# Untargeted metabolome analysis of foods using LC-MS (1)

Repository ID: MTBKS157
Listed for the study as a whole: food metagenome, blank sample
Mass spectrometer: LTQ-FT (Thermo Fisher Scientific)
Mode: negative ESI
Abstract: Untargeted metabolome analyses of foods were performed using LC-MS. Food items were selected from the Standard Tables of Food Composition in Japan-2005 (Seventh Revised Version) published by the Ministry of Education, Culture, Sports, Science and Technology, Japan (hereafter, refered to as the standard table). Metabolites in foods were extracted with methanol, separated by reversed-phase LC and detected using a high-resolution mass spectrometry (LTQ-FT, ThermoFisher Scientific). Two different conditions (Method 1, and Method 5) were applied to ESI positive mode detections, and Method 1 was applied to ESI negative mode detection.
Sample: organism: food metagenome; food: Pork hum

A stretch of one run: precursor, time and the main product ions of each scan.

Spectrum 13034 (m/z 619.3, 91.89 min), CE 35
Ion m/z = 223.1, 241.0, 259.3, 303.4, 315.1, 333.1, 439.3, 583.3, 601.4
Abund = 336, 386, 117, 856, 1000, 166, 42, 47, 49

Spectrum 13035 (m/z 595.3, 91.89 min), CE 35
Ion m/z = 223.0, 241.1, 242.1, 279.2, 280.3, 315.1, 316.2, 333.2
Abund = 303, 568, 53, 389, 55, 1000, 76, 106

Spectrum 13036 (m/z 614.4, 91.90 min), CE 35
Ion m/z = 554.4
Abund = 1000

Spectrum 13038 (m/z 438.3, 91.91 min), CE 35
Ion m/z = 377.4, 378.3
Abund = 1000, 61

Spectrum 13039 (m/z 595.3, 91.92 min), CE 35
Ion m/z = 223.1, 241.0, 279.3, 315.1, 333.1
Abund = 334, 503, 326, 1000, 110

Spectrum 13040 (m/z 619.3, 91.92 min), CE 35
Ion m/z = 223.1, 241.1, 259.3, 303.3, 315.1, 333.1
Abund = 320, 375, 104, 764, 1000, 169

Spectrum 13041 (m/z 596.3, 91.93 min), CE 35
Ion m/z = 223.0, 241.0, 279.3, 280.3, 315.1, 316.1, 333.2
Abund = 243, 638, 281, 52, 1000, 73, 122

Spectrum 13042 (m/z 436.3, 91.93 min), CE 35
Ion m/z = 139.9, 196.1, 239.3, 375.3
Abund = 79, 1000, 381, 989

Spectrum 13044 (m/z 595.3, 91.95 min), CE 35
Ion m/z = 223.0, 241.1, 279.3, 315.1, 333.2
Abund = 278, 400, 275, 1000, 119

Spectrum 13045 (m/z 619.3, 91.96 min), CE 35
Ion m/z = 223.0, 241.1, 259.2, 303.3, 315.1, 333.1, 439.2
Abund = 346, 430, 108, 765, 1000, 181, 53

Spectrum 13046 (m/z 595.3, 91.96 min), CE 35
Ion m/z = 223.0, 241.0, 242.0, 279.3, 280.4, 315.1, 316.2, 333.2
Abund = 367, 655, 41, 366, 75, 1000, 104, 121

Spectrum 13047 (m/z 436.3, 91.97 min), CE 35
Ion m/z = 140.0, 196.0, 239.2, 375.4, 377.3
Abund = 62, 1000, 247, 857, 64

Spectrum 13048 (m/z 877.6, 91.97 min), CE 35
Ion m/z = 255.4, 325.2, 352.3, 438.4, 452.3, 461.3, 553.0, 553.7, 568.7, 599.6, 629.4, 703.1, 718.7, 774.9, 818.0, 818.7, 819.5, 828.8, 831.2, 832.8, 834.4, 842.6, 860.5
Abund = 58, 107, 85, 1000, 72, 58, 65, 83, 78, 142, 40, 97, 40, 64, 164, 756, 405, 62, 98, 156, 68, 46, 203

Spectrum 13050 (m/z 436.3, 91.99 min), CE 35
Ion m/z = 140.0, 196.0, 239.3, 375.3, 377.4
Abund = 110, 1000, 262, 815, 42

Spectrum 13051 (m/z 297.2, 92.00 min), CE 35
Ion m/z = 155.0, 171.1, 253.3, 279.3
Abund = 437, 44, 141, 1000

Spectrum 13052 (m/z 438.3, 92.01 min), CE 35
Ion m/z = 377.6, 378.4, 379.4
Abund = 208, 1000, 160

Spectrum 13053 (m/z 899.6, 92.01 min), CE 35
Ion m/z = 377.3, 438.3
Abund = 85, 1000

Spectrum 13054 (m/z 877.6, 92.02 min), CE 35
Ion m/z = 255.0, 289.5, 297.0, 305.3, 325.2, 373.5, 377.4, 391.3, 409.3, 421.4, 438.4, 439.6, 461.5, 531.4, 553.4, 559.1, 571.5, 572.7, 573.6, 581.3, 623.3, 717.4, 721.8, 745.6, 778.7, 783.5, 791.3, 792.7, 794.3, 806.0, 819.5, 820.7, 833.1, 836.4, 848.6, 861.6
Abund = 53, 132, 182, 53, 362, 54, 95, 101, 54, 129, 489, 767, 444, 125, 673, 77, 288, 112, 52, 118, 1000, 203, 52, 154, 82, 161, 87, 94, 170, 267, 416, 188, 101, 120, 198, 286

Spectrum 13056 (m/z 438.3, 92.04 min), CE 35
Ion m/z = 377.3, 378.3
Abund = 1000, 333

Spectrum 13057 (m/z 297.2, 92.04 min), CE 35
Ion m/z = 155.1, 171.1, 253.4, 279.3
Abund = 493, 59, 117, 1000

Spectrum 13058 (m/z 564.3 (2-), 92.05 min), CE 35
Ion m/z = 281.3, 496.3, 504.4, 517.2
Abund = 50, 53, 1000, 78

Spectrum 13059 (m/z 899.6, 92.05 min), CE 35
Ion m/z = 377.4, 438.4
Abund = 97, 1000

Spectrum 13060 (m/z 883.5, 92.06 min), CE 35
Ion m/z = 255.5, 327.3, 329.2, 465.4, 553.3, 571.2, 627.4, 645.6, 703.6, 721.7, 755.3, 767.5, 803.5, 824.6, 832.7, 833.6, 839.6, 864.5
Abund = 109, 118, 1000, 251, 79, 140, 403, 52, 172, 86, 54, 54, 51, 50, 133, 389, 51, 103

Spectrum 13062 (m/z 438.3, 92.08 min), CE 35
Ion m/z = 377.3, 378.3
Abund = 1000, 425

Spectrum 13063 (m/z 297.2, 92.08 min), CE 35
Ion m/z = 155.1, 171.1, 251.3, 253.2, 279.2
Abund = 396, 44, 46, 167, 1000

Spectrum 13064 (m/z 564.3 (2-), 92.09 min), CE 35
Ion m/z = 281.2, 504.4
Abund = 45, 1000

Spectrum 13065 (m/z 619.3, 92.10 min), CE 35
Ion m/z = 223.0, 241.1, 242.1, 259.2, 303.3, 304.4, 315.1, 316.2, 333.2, 438.9, 439.5, 527.3, 601.6
Abund = 315, 451, 41, 91, 345, 104, 1000, 99, 142, 55, 55, 45, 101

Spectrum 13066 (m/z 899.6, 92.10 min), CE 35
Ion m/z = 377.4, 438.4
Abund = 70, 1000

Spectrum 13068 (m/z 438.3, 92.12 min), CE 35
Ion m/z = 377.4, 378.3
Abund = 1000, 284

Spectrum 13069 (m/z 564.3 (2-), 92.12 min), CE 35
Ion m/z = 496.2, 504.3, 517.2
Abund = 54, 1000, 44

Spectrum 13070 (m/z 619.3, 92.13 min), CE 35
Ion m/z = 187.0, 223.0, 241.1, 259.3, 303.3, 304.3, 315.1, 316.2, 333.1, 439.1, 528.7, 601.8
Abund = 46, 181, 329, 75, 596, 96, 1000, 42, 118, 149, 44, 47

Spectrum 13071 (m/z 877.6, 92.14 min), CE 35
Ion m/z = 255.2, 297.0, 307.2, 325.3, 326.5, 378.5, 391.1, 438.4, 439.5, 440.5, 461.3, 466.4, 474.3, 477.4, 553.4, 571.3, 572.6, 623.4, 627.0, 717.6, 718.8, 737.5, 744.6, 819.5, 820.4, 821.1, 829.5, 833.7, 843.4, 860.2, 861.7
Abund = 87, 192, 168, 925, 180, 321, 404, 942, 941, 163, 849, 192, 121, 62, 1000, 497, 53, 522, 438, 372, 146, 133, 79, 183, 62, 61, 130, 305, 453, 77, 117

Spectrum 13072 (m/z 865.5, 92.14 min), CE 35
Ion m/z = 255.1, 277.4, 293.4, 295.4, 311.3, 391.3, 426.2, 436.5, 438.4, 447.2, 533.5, 551.2, 553.4, 569.4, 571.4, 595.2, 609.4, 693.3, 703.6, 751.4, 765.8, 785.3, 814.3, 819.3, 821.8, 829.5, 845.5, 847.6
Abund = 136, 54, 62, 43, 1000, 367, 86, 41, 109, 268, 47, 60, 236, 148, 410, 156, 393, 51, 97, 63, 129, 42, 180, 130, 81, 128, 79, 55

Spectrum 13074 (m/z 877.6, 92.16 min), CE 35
Ion m/z = 323.4, 438.3, 440.4, 581.5, 737.5, 817.0, 817.6, 818.6, 833.0, 834.0
Abund = 49, 382, 52, 45, 88, 230, 653, 1000, 41, 46

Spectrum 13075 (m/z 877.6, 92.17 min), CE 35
Ion m/z = 255.3, 256.1, 267.4, 305.2, 325.3, 336.4, 391.2, 393.5, 438.2, 439.2, 440.4, 461.5, 525.2, 553.5, 571.5, 587.2, 595.6, 623.3, 641.6, 696.8, 700.8, 717.5, 718.5, 818.7, 819.7, 829.5, 833.5
Abund = 276, 42, 105, 77, 1000, 88, 98, 96, 252, 309, 108, 185, 83, 458, 132, 45, 126, 557, 143, 110, 48, 175, 92, 106, 581, 116, 273

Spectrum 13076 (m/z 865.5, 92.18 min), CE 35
Ion m/z = 241.2, 255.3, 287.3, 293.5, 297.2, 311.4, 391.2, 392.1, 413.6, 438.5, 445.3, 447.2, 452.5, 519.1, 553.2, 559.4, 569.4, 571.6, 608.5, 609.4, 627.5, 703.7, 739.4, 775.9, 785.4, 804.6, 813.4, 815.0, 815.8, 829.1, 836.4, 846.9
Abund = 89, 596, 40, 97, 290, 619, 211, 168, 54, 352, 78, 214, 130, 41, 1000, 78, 101, 307, 79, 233, 109, 432, 61, 43, 106, 89, 106, 102, 79, 163, 51, 49

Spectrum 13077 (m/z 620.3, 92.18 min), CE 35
Ion m/z = 222.9, 241.1, 259.1, 303.3, 304.3, 315.2, 316.2, 333.2, 438.2, 527.4, 528.5, 547.4, 584.5, 601.7
Abund = 323, 610, 163, 500, 72, 1000, 93, 155, 111, 50, 48, 42, 46, 96

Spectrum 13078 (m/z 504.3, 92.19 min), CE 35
Ion m/z = 307.4, 308.3, 438.4
Abund = 94, 222, 1000

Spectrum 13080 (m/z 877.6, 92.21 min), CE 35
Ion m/z = 436.6, 438.4, 479.1, 511.4, 512.2, 725.4, 726.7, 757.4, 804.1, 805.4, 806.3, 816.8, 817.4, 818.6, 830.2, 831.2
Abund = 124, 1000, 44, 56, 46, 99, 104, 53, 46, 42, 50, 392, 751, 596, 81, 63

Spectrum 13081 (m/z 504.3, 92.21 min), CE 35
Ion m/z = 279.2, 307.3
Abund = 93, 1000
